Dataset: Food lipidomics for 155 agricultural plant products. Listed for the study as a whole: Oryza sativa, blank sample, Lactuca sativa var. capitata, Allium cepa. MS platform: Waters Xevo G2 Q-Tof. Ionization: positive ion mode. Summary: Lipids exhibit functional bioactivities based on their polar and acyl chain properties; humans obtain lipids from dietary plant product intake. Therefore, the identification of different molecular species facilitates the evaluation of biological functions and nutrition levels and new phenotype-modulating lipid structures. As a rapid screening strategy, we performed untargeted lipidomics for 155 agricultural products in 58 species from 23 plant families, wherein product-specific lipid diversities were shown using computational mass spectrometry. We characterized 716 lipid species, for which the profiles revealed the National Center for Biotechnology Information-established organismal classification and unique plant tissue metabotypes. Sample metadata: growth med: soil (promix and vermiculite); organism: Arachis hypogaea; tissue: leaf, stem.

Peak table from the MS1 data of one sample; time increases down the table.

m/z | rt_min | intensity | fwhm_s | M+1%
718.539 | 12.74 | 3.7e2 | 5 | -
688.492 | 12.75 | 4.2e2 | 2 | -
715.514 | 12.75 | 4.0e2 | 3 | -
125.110 | 12.75 | 3.6e2 | 4 | -
716.522 | 12.75 | 4.1e2 | 4 | -
692.509 | 12.75 | 3.4e2 | 3 | -
190.958 | 12.76 | 9.3e2 | 11 | -
171.151 | 12.76 | 5.2e2 | 3 | -
691.497 | 12.76 | 4.4e2 | 2 | -
207.163 | 12.76 | 3.2e2 | 3 | -
714.509 | 12.77 | 5.6e2 | 2 | -
142.126 | 12.77 | 3.3e2 | 2 | -
111.093 | 12.78 | 8.1e2 | 4 | -
695.456 | 12.78 | 3.7e2 | 7 | -
690.504 | 12.79 | 1.2e3 | 11 | 32
207.158 | 12.79 | 5.1e2 | 1 | -
156.139 | 12.79 | 3.4e2 | 3 | -
149.023 | 12.80 | 5.5e2 | 2 | -
714.523 | 12.80 | 5.0e2 | 2 | -
575.505 | 12.81 | 5.1e2 | 3 | -
715.501 | 12.81 | 3.6e2 | 2 | -
169.137 | 12.82 | 6.7e2 | 5 | -
128.106 | 12.82 | 5.6e2 | 2 | -
690.465 | 12.82 | 4.1e2 | 2 | -
171.148 | 12.82 | 6.7e2 | 3 | -
118.090 | 12.83 | 3.5e2 | 3 | -
279.097 | 12.83 | 3.3e2 | 4 | -
149.934 | 12.83 | 8.3e2 | 4 | -
714.507 | 12.83 | 7.1e2 | 4 | -
792.558 | 12.84 | 1.2e3 | 2 | 66
114.092 | 12.84 | 5.8e2 | 1 | -
786.600 | 12.84 | 5.7e2 | 1 | -
716.516 | 12.84 | 3.4e2 | 4 | -
169.133 | 12.84 | 4.8e2 | 3 | -
131.106 | 12.85 | 3.5e2 | 1 | -
171.152 | 12.86 | 6.5e2 | 8 | -
690.502 | 12.86 | 9.9e2 | 5 | -
758.564 | 12.87 | 7.6e2 | 2 | 51
188.962 | 12.87 | 6.9e2 | 1 | -
793.570 | 12.87 | 5.0e2 | 1 | -
118.085 | 12.87 | 3.7e2 | 1 | -
756.545 | 12.88 | 4.5e2 | 2 | -
147.932 | 12.89 | 1.3e3 | 24 | -
792.545 | 12.89 | 5.1e2 | 1 | -
129.102 | 12.89 | 3.7e2 | 2 | -
716.503 | 12.90 | 3.7e2 | 2 | -
188.958 | 12.92 | 7.5e2 | 6 | -
128.108 | 12.92 | 3.7e2 | 4 | -
190.956 | 12.92 | 9.8e2 | 2 | -
714.507 | 12.92 | 4.6e2 | 3 | -
207.164 | 12.95 | 4.0e2 | 4 | -
159.037 | 12.96 | 3.6e2 | 1 | -
714.500 | 12.96 | 4.3e2 | 3 | -
129.105 | 12.98 | 3.5e2 | 1 | -
793.570 | 12.99 | 3.7e2 | 1 | -
200.062 | 12.99 | 4.3e2 | 5 | -
690.510 | 12.99 | 6.7e2 | 4 | -
111.094 | 13.00 | 5.3e2 | 3 | -
186.044 | 13.00 | 3.7e2 | 4 | -
190.958 | 13.00 | 7.7e2 | 4 | -
144.983 | 13.01 | 3.5e2 | 2 | -
207.155 | 13.01 | 4.0e2 | 2 | -
792.567 | 13.02 | 1.1e3 | 2 | -
125.105 | 13.03 | 4.1e2 | 2 | -
190.954 | 13.03 | 6.3e2 | 1 | -
186.047 | 13.03 | 3.2e2 | 5 | -
188.960 | 13.04 | 8.8e2 | 3 | -
186.042 | 13.04 | 4.4e2 | 1 | -
155.118 | 13.05 | 3.4e2 | 2 | -
111.093 | 13.05 | 3.9e2 | 4 | -
190.956 | 13.06 | 6.5e2 | 3 | -
169.138 | 13.06 | 3.4e2 | 2 | -
170.131 | 13.07 | 7.6e2 | 7 | -
714.501 | 13.09 | 3.8e2 | 2 | -
205.077 | 13.10 | 3.5e2 | 2 | -
118.085 | 13.12 | 6.4e2 | 2 | -
188.961 | 13.14 | 5.6e2 | 2 | -
171.149 | 13.15 | 7.4e2 | 3 | -
144.984 | 13.15 | 6.7e2 | 7 | -
792.562 | 13.16 | 4.2e2 | 2 | -
195.119 | 13.17 | 5.4e2 | 2 | -
146.980 | 13.18 | 4.2e2 | 2 | -
114.091 | 13.19 | 3.5e2 | 1 | -
188.960 | 13.21 | 9.7e2 | 4 | -
146.984 | 13.21 | 5.4e2 | 1 | -
111.094 | 13.21 | 4.3e2 | 2 | -
144.985 | 13.23 | 6.8e2 | 3 | -
146.976 | 13.23 | 6.8e2 | 2 | -
207.157 | 13.24 | 3.8e2 | 1 | -
190.957 | 13.24 | 8.2e2 | 11 | -
146.982 | 13.27 | 7.1e2 | 5 | -
111.091 | 13.28 | 5.3e2 | 2 | -
103.956 | 13.28 | 3.8e2 | 2 | -
169.133 | 13.28 | 8.0e2 | 1 | -
149.934 | 13.30 | 7.6e2 | 4 | -
792.563 | 13.30 | 3.4e2 | 2 | -
171.148 | 13.31 | 6.6e2 | 1 | -
129.098 | 13.31 | 4.9e2 | 2 | -
118.087 | 13.32 | 3.8e2 | 2 | -
149.017 | 13.33 | 3.3e2 | 1 | -
